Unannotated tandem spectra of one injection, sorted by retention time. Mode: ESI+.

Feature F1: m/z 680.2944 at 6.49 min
peaks = [(155.0699, 5), (217.1066, 2), (361.1231, 4), (680.2941, 100)]

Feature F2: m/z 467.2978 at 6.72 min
peaks = [(305.2528, 6), (443.2637, 5), (464.2679, 6), (465.2876, 16), (467.2973, 100)]

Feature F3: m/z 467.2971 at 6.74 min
peaks = [(465.2828, 15), (467.2977, 100)]

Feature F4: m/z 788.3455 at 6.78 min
peaks = [(155.0667, 5), (788.3436, 100)]

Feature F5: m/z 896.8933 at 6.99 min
peaks = [(155.0715, 6), (896.8954, 100)]

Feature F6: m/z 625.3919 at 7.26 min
peaks = [(393.9710, 3), (455.9899, 3), (477.9914, 4), (540.0069, 11), (541.0074, 2), (558.0168, 4), (622.0295, 100), (623.0312, 24)]

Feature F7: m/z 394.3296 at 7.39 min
peaks = [(329.1997, 5), (394.3277, 100)]

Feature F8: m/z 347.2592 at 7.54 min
peaks = [(105.0355, 9), (107.0489, 12), (107.0870, 6), (119.0830, 6), (133.0286, 60), (133.0666, 17), (145.0645, 6), (147.0817, 18), (151.0390, 100), (152.0433, 13), (161.0593, 52), (175.0777, 37), (179.0692, 14), (329.2479, 12)]

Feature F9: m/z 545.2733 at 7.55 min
peaks = [(181.0105, 10), (199.0210, 43), (351.2292, 10), (369.2408, 100), (370.2430, 24), (371.2483, 10), (484.2448, 5), (545.2723, 52)]

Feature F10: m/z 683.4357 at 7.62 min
peaks = [(683.3302, 4), (683.4352, 100)]

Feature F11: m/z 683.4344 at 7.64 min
peaks = [(226.9523, 5), (681.4193, 5), (683.4335, 100)]

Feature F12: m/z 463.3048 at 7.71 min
peaks = [(165.0911, 42), (166.0953, 3), (345.2425, 6), (411.3280, 3), (463.3048, 100)]

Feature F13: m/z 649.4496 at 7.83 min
peaks = [(649.3740, 5), (649.4489, 100)]

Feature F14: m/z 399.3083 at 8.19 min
peaks = [(97.0999, 3), (311.2948, 4), (343.2215, 11), (399.3084, 100)]

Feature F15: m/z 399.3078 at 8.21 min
peaks = [(209.0817, 5), (311.2951, 52), (312.2990, 11), (343.2209, 11), (399.3105, 100)]

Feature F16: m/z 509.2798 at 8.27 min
peaks = [(227.1275, 3), (339.2531, 16), (340.2298, 3), (451.3000, 3), (453.2165, 13), (507.3289, 3), (507.3638, 8), (509.2772, 100)]

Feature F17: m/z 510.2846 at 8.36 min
peaks = [(80.9477, 14), (123.0418, 8), (333.2777, 9), (339.2516, 24), (453.2159, 28), (507.3277, 15), (510.2831, 100)]

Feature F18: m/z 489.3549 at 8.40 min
peaks = [(90.9799, 5), (263.0482, 19), (319.1095, 75), (320.1149, 14), (375.1730, 57), (376.1763, 20), (431.2353, 9), (451.3087, 7), (487.3448, 14), (489.3553, 100)]

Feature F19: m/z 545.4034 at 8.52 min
peaks = [(80.9517, 4), (545.4024, 100)]

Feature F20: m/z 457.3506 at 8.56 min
peaks = [(80.9476, 4), (135.1190, 4), (343.2226, 25), (344.2312, 4), (345.2381, 7), (457.3491, 100)]

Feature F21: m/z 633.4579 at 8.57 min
peaks = [(293.1335, 4), (343.2349, 5), (345.2397, 9), (519.2656, 7), (631.4582, 4), (633.4554, 100)]

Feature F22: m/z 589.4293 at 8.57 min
peaks = [(343.2232, 5), (345.2334, 5), (373.2277, 3), (519.2678, 6), (520.2678, 4), (587.3757, 4), (587.5505, 37), (589.4296, 100)]

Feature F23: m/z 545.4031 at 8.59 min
peaks = [(343.2232, 5), (344.2263, 4), (345.2361, 4), (545.4028, 100)]

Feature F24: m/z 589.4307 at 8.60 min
peaks = [(123.1163, 6), (519.2617, 9), (587.3622, 6), (587.5486, 100), (589.4308, 83)]

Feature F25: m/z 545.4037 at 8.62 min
peaks = [(543.3951, 3), (545.4016, 100)]

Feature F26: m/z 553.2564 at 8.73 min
peaks = [(298.3426, 3), (419.1820, 4), (550.6288, 100), (551.3531, 3), (551.6330, 45), (553.2568, 98)]

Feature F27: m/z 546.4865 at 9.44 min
peaks = [(184.8913, 19), (216.9225, 9), (298.3485, 22), (528.4817, 21), (543.3908, 9), (543.4359, 12), (546.4855, 100)]

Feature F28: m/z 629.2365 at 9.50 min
peaks = [(223.0885, 4), (299.1186, 4), (331.1033, 100), (332.1036, 19), (343.1036, 35), (344.1033, 12)]

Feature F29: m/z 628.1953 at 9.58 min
peaks = [(184.8906, 9), (223.0629, 39), (225.0481, 12), (281.0515, 14), (285.0110, 32), (297.0848, 9), (299.0620, 26), (341.0217, 12), (355.0704, 100), (356.0691, 34), (357.0674, 20), (359.0308, 23), (371.1064, 13), (625.3140, 8)]

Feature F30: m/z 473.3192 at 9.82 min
peaks = [(184.8914, 29), (249.0680, 45), (250.0704, 6), (305.1294, 77), (306.1355, 21), (361.1922, 100), (362.1979, 34), (417.2548, 38)]

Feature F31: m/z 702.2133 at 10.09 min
peaks = [(80.9480, 15), (149.0444, 27), (196.8676, 15), (223.0645, 52), (281.0501, 18), (285.0091, 24), (286.0100, 15), (299.0638, 44), (300.0594, 25), (355.0695, 100), (356.0703, 39), (357.0689, 20), (359.0314, 48), (371.0997, 23)]

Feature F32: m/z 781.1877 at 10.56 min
peaks = [(223.0623, 3), (281.0517, 2), (284.8145, 2), (285.0092, 2), (286.0103, 2), (342.7734, 2), (355.0736, 5), (356.0730, 5), (357.0710, 8), (359.0318, 2), (360.0299, 2), (371.1023, 2), (373.0956, 2), (781.1860, 100)]

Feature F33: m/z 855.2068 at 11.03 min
peaks = [(223.0645, 8), (299.0609, 7), (301.0633, 6), (355.0719, 24), (356.0703, 15), (357.0664, 21), (358.0657, 6), (359.0289, 8), (360.0300, 6), (371.1001, 7), (373.1036, 7), (429.0925, 5), (431.0887, 7), (855.2043, 100)]

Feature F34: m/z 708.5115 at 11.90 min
peaks = [(137.0573, 10), (216.9242, 9), (439.2041, 14), (440.2051, 12), (495.2686, 100), (496.2711, 24), (551.3279, 95), (552.3325, 49), (607.3905, 95), (608.3935, 44), (609.3935, 9), (663.4526, 80), (664.4569, 37), (665.4751, 8)]

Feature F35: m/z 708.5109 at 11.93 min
peaks = [(80.9486, 7), (209.0804, 8), (439.2043, 8), (495.2667, 64), (496.2740, 23), (551.3323, 76), (552.3331, 34), (607.3895, 100), (608.3983, 33), (609.3945, 13), (663.4565, 71), (664.4560, 31), (665.4591, 7), (705.5121, 6)]

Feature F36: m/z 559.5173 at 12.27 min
peaks = [(80.9509, 3), (90.9753, 4), (107.9686, 4), (132.9857, 5), (158.9631, 7), (173.0775, 3), (197.0793, 3), (209.0771, 3), (221.1179, 4), (226.9501, 7), (239.1237, 3), (325.1521, 3), (557.4468, 3), (559.5175, 100)]

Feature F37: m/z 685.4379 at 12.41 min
peaks = [(123.0404, 6), (158.9642, 8), (175.0366, 4), (216.9239, 8), (226.9516, 7), (249.1090, 4), (293.1296, 4), (329.1631, 4), (387.1959, 6), (682.3932, 5), (683.3751, 5), (683.4248, 9), (683.6222, 4), (685.4364, 100)]

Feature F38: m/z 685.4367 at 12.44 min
peaks = [(90.9753, 6), (158.9649, 4), (162.9971, 3), (183.0649, 3), (191.0687, 3), (205.0440, 3), (209.0800, 4), (216.9237, 7), (226.9536, 6), (267.1247, 4), (285.1273, 4), (311.1421, 3), (683.4325, 9), (685.4357, 100)]

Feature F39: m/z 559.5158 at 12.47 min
peaks = [(90.9770, 7), (123.0425, 4), (147.0037, 4), (158.9652, 11), (181.0844, 5), (197.0758, 6), (198.9918, 3), (216.9264, 3), (226.9541, 7), (237.1100, 4), (281.1363, 4), (557.2984, 3), (557.4370, 5), (559.5203, 100)]

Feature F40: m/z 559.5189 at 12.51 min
peaks = [(123.0413, 8), (158.9653, 11), (173.0204, 4), (184.8926, 4), (195.0989, 5), (209.0759, 5), (216.9215, 5), (226.9523, 9), (255.1208, 4), (269.1379, 4), (353.1740, 4), (557.2855, 5), (557.4427, 6), (559.5167, 100)]

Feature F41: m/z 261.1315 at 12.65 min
peaks = [(189.0890, 5), (261.1307, 100)]

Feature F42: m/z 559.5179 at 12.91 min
peaks = [(90.9781, 19), (123.0418, 13), (132.9870, 7), (158.9622, 16), (181.0879, 5), (195.1006, 8), (209.0740, 5), (216.9200, 10), (226.9550, 9), (235.1304, 10), (237.1136, 12), (295.1533, 6), (381.1505, 5), (559.5168, 100)]

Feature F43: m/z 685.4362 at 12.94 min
peaks = [(64.9783, 6), (107.9686, 9), (123.0405, 10), (124.0447, 7), (158.9643, 18), (162.9971, 9), (216.9232, 13), (223.0918, 6), (226.9550, 11), (251.1294, 7), (311.1399, 6), (323.1428, 9), (683.4152, 6), (685.4349, 100)]

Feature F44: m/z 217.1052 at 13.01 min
peaks = [(80.9479, 11), (90.9766, 3), (174.1087, 4), (217.1053, 100)]

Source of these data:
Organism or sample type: Homo sapiens
Instrument: maXis
Preparation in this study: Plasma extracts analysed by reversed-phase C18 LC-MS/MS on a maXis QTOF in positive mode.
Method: C18 reversed phase, positive mode, maXis QTOF
Material: blood plasma
Dataset: ONR - Human-Plasma - QTOF
MassIVE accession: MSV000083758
